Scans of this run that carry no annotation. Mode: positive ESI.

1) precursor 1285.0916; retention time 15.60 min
(637.3049, 1.000)
(638.3083, 0.323)
(659.2866, 0.717)
(660.2902, 0.207)
(966.4445, 0.161)
(966.9443, 0.126)
(1273.6005, 0.461)
(1274.6007, 0.337)
(1275.6041, 0.145)
(1285.0908, 0.322)

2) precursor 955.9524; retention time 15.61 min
(581.2433, 0.359)
(582.2475, 0.116)
(637.3055, 1.000)
(638.3089, 0.361)
(639.3119, 0.074)

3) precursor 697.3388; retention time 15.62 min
(147.1166, 0.101)
(337.0237, 0.238)
(393.0868, 0.369)
(525.1803, 0.236)
(581.2428, 0.430)
(582.2459, 0.152)
(637.3038, 1.000)
(638.3075, 0.362)
(639.3098, 0.069)
(659.2872, 0.141)

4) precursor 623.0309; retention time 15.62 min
(393.9713, 0.171)
(433.1553, 0.290)
(455.9883, 0.137)
(475.9919, 0.161)
(477.9900, 0.211)
(540.0068, 0.338)
(558.0170, 0.129)
(565.2493, 0.118)
(621.3091, 1.000)
(623.0316, 0.559)

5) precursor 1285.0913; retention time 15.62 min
(581.2421, 0.118)
(637.3057, 1.000)
(638.3098, 0.394)
(659.2868, 0.712)
(660.2905, 0.298)
(966.9420, 0.149)
(1273.6001, 0.510)
(1274.6025, 0.389)
(1275.6023, 0.138)
(1285.0897, 0.299)

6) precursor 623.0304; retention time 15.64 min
(393.9710, 0.149)
(413.9767, 0.109)
(433.1541, 0.314)
(455.9872, 0.111)
(475.9949, 0.120)
(477.9906, 0.137)
(540.0057, 0.283)
(565.2488, 0.124)
(621.3098, 1.000)
(623.0316, 0.344)

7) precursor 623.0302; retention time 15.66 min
(331.9539, 0.125)
(393.9710, 0.163)
(433.1540, 0.322)
(475.9935, 0.143)
(477.9899, 0.176)
(540.0076, 0.364)
(558.0183, 0.134)
(565.2466, 0.157)
(621.3100, 1.000)
(623.0311, 0.422)

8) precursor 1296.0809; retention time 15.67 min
(637.3061, 0.051)
(659.2867, 1.000)
(660.2906, 0.358)
(661.2933, 0.078)
(977.4349, 0.191)
(977.9362, 0.230)
(978.4368, 0.136)
(978.9384, 0.062)
(1293.5824, 0.046)
(1296.0851, 0.413)

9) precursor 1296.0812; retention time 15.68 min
(637.3047, 0.052)
(659.2874, 1.000)
(660.2909, 0.354)
(661.2941, 0.077)
(977.4355, 0.198)
(977.9370, 0.205)
(978.4384, 0.131)
(978.9386, 0.056)
(1293.5872, 0.047)
(1296.0853, 0.413)

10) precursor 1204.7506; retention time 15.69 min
(368.3516, 0.113)
(568.4567, 1.000)
(569.4602, 0.335)
(570.4630, 0.062)

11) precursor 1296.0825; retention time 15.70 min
(637.3069, 0.060)
(659.2885, 1.000)
(660.2924, 0.354)
(661.2961, 0.073)
(977.4351, 0.168)
(977.9365, 0.170)
(978.4390, 0.096)
(978.9418, 0.041)
(1293.5906, 0.043)
(1296.0859, 0.337)

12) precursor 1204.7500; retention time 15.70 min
(368.3519, 0.110)
(568.4568, 1.000)
(569.4604, 0.346)
(570.4635, 0.059)

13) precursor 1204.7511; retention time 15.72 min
(368.3528, 0.146)
(568.4575, 1.000)
(569.4607, 0.345)
(570.4637, 0.064)

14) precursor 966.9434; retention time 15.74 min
(525.1810, 0.050)
(581.2447, 0.590)
(582.2480, 0.178)
(637.3078, 1.000)
(638.3109, 0.354)
(639.3139, 0.078)
(659.2902, 0.924)
(660.2932, 0.328)
(661.2957, 0.067)
(966.9462, 0.157)

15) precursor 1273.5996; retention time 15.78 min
(581.2432, 0.147)
(637.3050, 1.000)
(638.3085, 0.346)
(639.3107, 0.074)
(1273.6017, 0.600)

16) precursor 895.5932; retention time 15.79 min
(637.3025, 0.035)
(895.5940, 1.000)

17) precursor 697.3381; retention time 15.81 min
(147.1171, 0.078)
(337.0235, 0.241)
(393.0871, 0.358)
(525.1813, 0.261)
(581.2432, 0.444)
(582.2468, 0.162)
(637.3041, 1.000)
(638.3072, 0.432)
(659.2860, 0.393)
(660.2876, 0.087)

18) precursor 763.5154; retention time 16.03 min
(95.0858, 0.043)
(250.1781, 0.111)
(761.5482, 0.075)
(763.5158, 1.000)

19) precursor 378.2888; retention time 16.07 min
(98.9836, 0.668)
(112.0280, 0.203)
(131.0012, 0.275)
(341.3048, 0.217)
(378.2883, 1.000)

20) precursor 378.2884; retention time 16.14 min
(98.9842, 0.852)
(131.0008, 0.333)
(267.2687, 0.430)
(323.2270, 0.278)
(341.3040, 0.398)
(378.2884, 1.000)

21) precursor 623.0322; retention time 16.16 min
(331.9537, 0.246)
(351.9603, 0.208)
(393.9708, 0.453)
(413.9766, 0.253)
(455.9866, 0.323)
(475.9947, 0.382)
(477.9910, 0.509)
(540.0065, 0.847)
(558.0168, 0.330)
(623.0317, 1.000)

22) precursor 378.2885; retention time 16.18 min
(98.9836, 1.000)
(112.0276, 0.246)
(131.0009, 0.444)
(341.3038, 0.335)
(376.3126, 0.351)
(378.2885, 0.993)

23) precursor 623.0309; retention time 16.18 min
(331.9526, 0.225)
(393.9700, 0.388)
(413.9781, 0.239)
(415.9746, 0.259)
(455.9873, 0.222)
(475.9923, 0.285)
(477.9890, 0.452)
(540.0078, 0.776)
(558.0161, 0.224)
(623.0309, 1.000)

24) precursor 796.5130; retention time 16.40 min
(89.0589, 0.050)
(133.0853, 0.052)
(195.0028, 0.059)
(437.1967, 0.031)
(794.0363, 0.101)
(794.5380, 0.081)
(796.5142, 1.000)

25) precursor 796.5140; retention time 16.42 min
(89.0590, 0.053)
(133.0855, 0.055)
(144.0760, 0.025)
(177.1126, 0.030)
(195.0025, 0.060)
(794.0363, 0.074)
(794.5367, 0.084)
(796.5128, 1.000)

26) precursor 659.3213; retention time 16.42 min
(301.1411, 0.119)
(659.3220, 1.000)

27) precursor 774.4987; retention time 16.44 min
(89.0589, 0.059)
(133.0854, 0.043)
(177.1113, 0.024)
(603.5363, 0.119)
(604.5406, 0.038)
(772.0227, 0.090)
(772.5253, 0.093)
(774.4991, 1.000)

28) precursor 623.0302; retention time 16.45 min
(115.0861, 0.333)
(331.9542, 0.268)
(393.9698, 0.384)
(413.9767, 0.250)
(455.9883, 0.278)
(475.9949, 0.387)
(477.9884, 0.506)
(540.0053, 0.666)
(558.0149, 0.288)
(623.0303, 1.000)

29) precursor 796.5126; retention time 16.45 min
(89.0596, 0.039)
(133.0854, 0.045)
(195.0022, 0.074)
(794.0330, 0.091)
(794.5372, 0.102)
(796.5139, 1.000)

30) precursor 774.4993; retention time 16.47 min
(89.0596, 0.033)
(133.0857, 0.038)
(144.0766, 0.017)
(177.1103, 0.016)
(603.5341, 0.089)
(604.5363, 0.036)
(619.5289, 0.028)
(772.0209, 0.085)
(772.5228, 0.111)
(774.5007, 1.000)

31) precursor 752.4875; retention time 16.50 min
(89.0595, 0.059)
(133.0857, 0.043)
(144.0757, 0.016)
(750.0099, 0.095)
(750.5128, 0.093)
(752.4885, 1.000)

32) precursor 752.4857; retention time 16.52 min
(89.0594, 0.046)
(133.0852, 0.036)
(144.0770, 0.013)
(750.0078, 0.078)
(750.5114, 0.075)
(752.4871, 1.000)

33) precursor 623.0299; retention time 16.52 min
(115.0863, 0.213)
(331.9530, 0.280)
(393.9694, 0.402)
(413.9789, 0.195)
(455.9866, 0.241)
(475.9928, 0.322)
(477.9892, 0.422)
(540.0065, 0.683)
(558.0178, 0.194)
(623.0314, 1.000)

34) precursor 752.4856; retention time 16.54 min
(89.0593, 0.048)
(133.0855, 0.040)
(166.0892, 0.013)
(177.1124, 0.033)
(750.0105, 0.085)
(750.5129, 0.062)
(752.4879, 1.000)

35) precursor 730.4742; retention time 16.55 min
(89.0595, 0.063)
(117.0906, 0.015)
(124.0798, 0.013)
(133.0853, 0.047)
(177.1120, 0.028)
(221.1365, 0.015)
(563.5026, 0.028)
(727.9978, 0.080)
(728.4993, 0.073)
(730.4739, 1.000)

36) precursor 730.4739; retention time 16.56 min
(89.0593, 0.046)
(133.0857, 0.048)
(177.1120, 0.012)
(265.1659, 0.013)
(563.5018, 0.019)
(727.9942, 0.071)
(728.4983, 0.078)
(730.4735, 1.000)

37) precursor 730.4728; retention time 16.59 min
(89.0590, 0.047)
(133.0852, 0.043)
(144.0764, 0.022)
(166.0891, 0.016)
(177.1107, 0.018)
(563.5043, 0.022)
(727.9957, 0.079)
(728.4989, 0.078)
(730.4744, 1.000)

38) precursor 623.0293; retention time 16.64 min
(115.0860, 0.394)
(331.9531, 0.370)
(393.9716, 0.367)
(413.9772, 0.271)
(415.9708, 0.246)
(455.9864, 0.301)
(477.9894, 0.357)
(540.0060, 0.697)
(558.0170, 0.256)
(623.0322, 1.000)

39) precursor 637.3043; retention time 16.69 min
(147.1163, 0.228)
(148.1188, 0.030)
(260.9919, 0.104)
(337.0242, 0.287)
(338.0277, 0.049)
(393.0864, 0.354)
(394.0899, 0.051)
(637.3038, 1.000)

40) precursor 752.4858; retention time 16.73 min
(89.0592, 0.029)
(133.0849, 0.036)
(750.0092, 0.084)
(750.5130, 0.060)
(752.4877, 1.000)

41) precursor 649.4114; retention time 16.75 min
(89.0594, 0.054)
(103.0384, 0.043)
(133.0856, 0.027)
(177.1118, 0.035)
(646.9320, 0.063)
(647.4360, 0.043)
(649.4104, 1.000)

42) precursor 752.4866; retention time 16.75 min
(89.0588, 0.046)
(750.0103, 0.080)
(750.5131, 0.061)
(752.4874, 1.000)

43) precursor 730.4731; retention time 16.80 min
(133.0852, 0.027)
(563.5038, 0.034)
(727.9973, 0.076)
(728.4977, 0.084)
(730.4741, 1.000)

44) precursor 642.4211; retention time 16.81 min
(89.0597, 0.090)
(102.0662, 0.020)
(124.0793, 0.022)
(133.0858, 0.070)
(177.1113, 0.034)
(221.1386, 0.018)
(243.1526, 0.014)
(639.9447, 0.036)
(640.4451, 0.060)
(642.4225, 1.000)

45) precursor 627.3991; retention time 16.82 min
(89.0597, 0.045)
(103.0384, 0.039)
(115.0861, 0.073)
(133.0860, 0.041)
(301.1382, 0.024)
(624.9193, 0.044)
(625.4255, 0.046)
(625.5515, 0.041)
(627.3984, 1.000)

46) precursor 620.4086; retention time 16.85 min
(89.0591, 0.083)
(133.0856, 0.063)
(177.1112, 0.027)
(221.1366, 0.032)
(477.9933, 0.029)
(540.0054, 0.094)
(558.0189, 0.024)
(617.9326, 0.025)
(618.4323, 0.042)
(620.4090, 1.000)

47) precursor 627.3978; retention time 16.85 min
(89.0593, 0.039)
(103.0388, 0.048)
(115.0863, 0.062)
(133.0857, 0.036)
(177.1105, 0.022)
(301.1432, 0.031)
(624.9223, 0.034)
(625.4208, 0.053)
(625.5505, 0.047)
(627.3976, 1.000)

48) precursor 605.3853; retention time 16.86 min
(87.0433, 0.018)
(89.0594, 0.063)
(102.0673, 0.021)
(103.0384, 0.043)
(133.0852, 0.038)
(177.1102, 0.019)
(603.4077, 0.057)
(605.3857, 1.000)

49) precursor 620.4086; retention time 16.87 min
(89.0593, 0.051)
(133.0854, 0.043)
(177.1120, 0.035)
(221.1391, 0.026)
(265.1646, 0.016)
(540.0072, 0.072)
(558.0156, 0.020)
(617.9312, 0.027)
(618.4338, 0.040)
(620.4092, 1.000)

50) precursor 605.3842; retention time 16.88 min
(89.0590, 0.039)
(103.0379, 0.041)
(133.0852, 0.031)
(603.4111, 0.036)
(605.3855, 1.000)

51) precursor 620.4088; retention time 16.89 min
(89.0589, 0.058)
(133.0856, 0.060)
(177.1107, 0.026)
(221.1373, 0.029)
(477.9886, 0.038)
(540.0063, 0.083)
(558.0160, 0.026)
(617.9286, 0.027)
(618.4319, 0.047)
(620.4083, 1.000)

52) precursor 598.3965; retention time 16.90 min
(89.0589, 0.094)
(102.0671, 0.024)
(124.0815, 0.028)
(133.0856, 0.091)
(177.1115, 0.044)
(221.1384, 0.044)
(340.3208, 0.041)
(596.4225, 0.028)
(598.3959, 1.000)

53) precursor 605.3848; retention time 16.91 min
(89.0590, 0.046)
(103.0380, 0.047)
(133.0855, 0.026)
(603.4094, 0.037)
(605.3857, 1.000)

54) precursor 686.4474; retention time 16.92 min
(89.0597, 0.052)
(133.0851, 0.050)
(683.9709, 0.046)
(684.4708, 0.050)
(686.4469, 1.000)

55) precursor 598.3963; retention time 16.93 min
(80.0536, 0.031)
(89.0595, 0.080)
(102.0668, 0.019)
(133.0852, 0.060)
(177.1118, 0.036)
(221.1357, 0.033)
(243.1518, 0.025)
(340.3207, 0.037)
(596.4177, 0.036)
(598.3952, 1.000)

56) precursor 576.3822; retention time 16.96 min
(89.0590, 0.106)
(133.0851, 0.086)
(177.1109, 0.047)
(243.1511, 0.045)
(576.3823, 1.000)

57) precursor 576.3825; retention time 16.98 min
(89.0592, 0.082)
(133.0865, 0.069)
(177.1122, 0.039)
(576.3826, 1.000)

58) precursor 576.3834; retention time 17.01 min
(89.0597, 0.087)
(133.0849, 0.081)
(221.1366, 0.036)
(576.3823, 1.000)

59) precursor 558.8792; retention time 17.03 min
(85.1007, 0.156)
(89.0593, 0.225)
(103.0384, 0.566)
(558.8817, 1.000)

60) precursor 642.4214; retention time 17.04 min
(89.0589, 0.045)
(642.4223, 1.000)

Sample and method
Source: Burkholderia cenocepacia
MS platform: impact II
Preparation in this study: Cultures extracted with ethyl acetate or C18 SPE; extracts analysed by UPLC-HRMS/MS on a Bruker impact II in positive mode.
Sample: genotype: wild type; medium: M9 minimal medium; extract: ethyl acetate; strain: J2315; method: positive mode, impact II
Data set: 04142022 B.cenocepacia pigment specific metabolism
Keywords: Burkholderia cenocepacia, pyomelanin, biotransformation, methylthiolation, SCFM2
